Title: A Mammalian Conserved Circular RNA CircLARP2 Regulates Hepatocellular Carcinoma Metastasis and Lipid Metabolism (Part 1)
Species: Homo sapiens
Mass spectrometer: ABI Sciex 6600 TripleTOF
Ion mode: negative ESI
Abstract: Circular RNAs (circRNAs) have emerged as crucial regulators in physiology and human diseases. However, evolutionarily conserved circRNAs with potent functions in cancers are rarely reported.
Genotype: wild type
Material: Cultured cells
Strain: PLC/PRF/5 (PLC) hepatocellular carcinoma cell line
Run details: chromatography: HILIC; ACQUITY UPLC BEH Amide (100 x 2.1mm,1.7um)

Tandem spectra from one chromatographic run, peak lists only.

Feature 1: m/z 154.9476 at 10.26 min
{59.0157, 100}
{76.9699, 9}
{136.9377, 7}

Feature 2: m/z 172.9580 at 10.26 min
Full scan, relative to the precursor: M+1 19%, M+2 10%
{136.9377, 100}
{76.9699, 31}
{154.9498, 24}

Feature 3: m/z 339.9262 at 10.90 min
{61.9883, 100}
{59.0124, 7}
{183.0146, 7}
{322.0296, 7}
{96.9548, 4}
{114.9333, 4}
{116.9227, 4}
{121.9361, 4}
{146.9658, 4}
{184.0101, 4}
{193.0289, 4}
{194.9017, 4}
{198.0273, 4}
{198.0470, 4}
{206.0499, 4}
{211.0538, 4}
{226.0537, 4}
{252.0223, 4}
{256.2222, 4}
{259.8811, 4}
{321.7623, 4}

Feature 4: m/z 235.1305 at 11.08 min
{207.1386, 100}
{216.9138, 43}
{220.1459, 41}
{198.9023, 39}
{164.0472, 32}
{136.0595, 25}
{59.0114, 20}
{61.9872, 20}
{79.9570, 20}
{76.9675, 12}
{92.9271, 12}
{96.9659, 12}
{109.0748, 12}
{116.9274, 12}
{134.0201, 12}
{136.0415, 12}
{138.9330, 12}
{147.0102, 12}
{156.9415, 12}
{217.9125, 12}
{65.9973, 7}
{75.0236, 7}
{80.9628, 7}
{94.9755, 7}
{95.9502, 7}
{114.9273, 7}
{121.0271, 7}
{122.9718, 7}

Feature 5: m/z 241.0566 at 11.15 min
{157.1226, 100}
{225.0217, 54}
{74.9931, 29}
{116.9302, 29}
{151.0081, 29}
{59.0145, 23}
{61.9871, 23}
{78.9637, 23}
{149.0118, 23}
{223.0258, 23}
{41.9986, 15}
{91.0229, 15}
{108.0454, 15}
{118.9230, 15}
{136.0184, 15}
{137.0215, 15}
{143.1109, 15}
{196.8918, 15}
{223.0384, 15}
{42.0041, 8}
{61.9639, 8}
{76.9847, 8}
{79.9569, 8}
{80.0235, 8}
{92.0216, 8}
{93.0259, 8}
{96.9561, 8}
{98.0230, 8}

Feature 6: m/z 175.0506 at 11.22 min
{138.9295, 100}
{99.9241, 33}
{116.9303, 24}
{156.9483, 24}
{98.9545, 21}
{100.9366, 17}
{61.9905, 13}
{76.9699, 13}
{83.9328, 13}
{59.0178, 10}
{136.9360, 10}
{41.9977, 7}
{62.9857, 7}
{78.9624, 7}
{87.0469, 7}
{94.9795, 7}
{114.9347, 7}
{114.9408, 7}
{115.9432, 7}
{142.9395, 7}
{142.9496, 7}
{41.0029, 4}
{45.9932, 4}
{68.9962, 4}
{69.0382, 4}
{71.0207, 4}
{72.9964, 4}
{73.0300, 4}

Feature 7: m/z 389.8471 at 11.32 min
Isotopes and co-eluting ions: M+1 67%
{61.9883, 100}
{146.9658, 46}
{59.0156, 28}
{119.9473, 14}
{203.9193, 14}
{223.0280, 14}
{246.9023, 14}
{96.9589, 8}
{116.9242, 8}
{146.9504, 8}
{149.0153, 8}
{219.8581, 8}
{246.8824, 8}
{254.8923, 8}
{255.9028, 8}
{282.0463, 8}
{288.8907, 8}
{348.0712, 8}

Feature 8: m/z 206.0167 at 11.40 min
{61.9904, 100}
{59.0156, 79}
{89.9455, 79}
{41.9986, 50}
{65.0146, 50}
{88.0381, 50}
{89.0138, 50}
{134.0280, 50}
{135.0499, 50}
{144.0217, 50}
{40.0191, 29}
{57.9764, 29}
{65.9983, 29}
{66.0086, 29}
{90.0361, 29}
{91.0201, 29}
{91.0335, 29}
{93.0312, 29}
{106.0435, 29}
{116.9575, 29}
{118.0313, 29}
{121.0253, 29}
{121.9437, 29}
{123.0573, 29}
{134.0328, 29}
{134.0670, 29}
{135.0123, 29}
{146.0099, 29}

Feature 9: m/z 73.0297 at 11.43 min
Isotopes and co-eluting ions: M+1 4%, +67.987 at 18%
{73.0335, 100}
{41.9995, 36}
{58.0085, 36}

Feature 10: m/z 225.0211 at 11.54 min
{59.0134, 100}
{143.1058, 30}
{129.0964, 13}
{149.0083, 13}
{41.9986, 8}
{99.0048, 8}
{208.9765, 8}
{45.9931, 5}
{61.9882, 5}
{68.9973, 5}
{96.9616, 5}
{119.0395, 5}
{196.0192, 5}
{208.9948, 5}
{41.0056, 3}
{55.0173, 3}
{61.9816, 3}
{64.0169, 3}
{65.0067, 3}
{65.9960, 3}
{71.0526, 3}
{74.9930, 3}
{79.9569, 3}
{80.9639, 3}
{83.0494, 3}
{85.0604, 3}
{90.0322, 3}
{97.0626, 3}
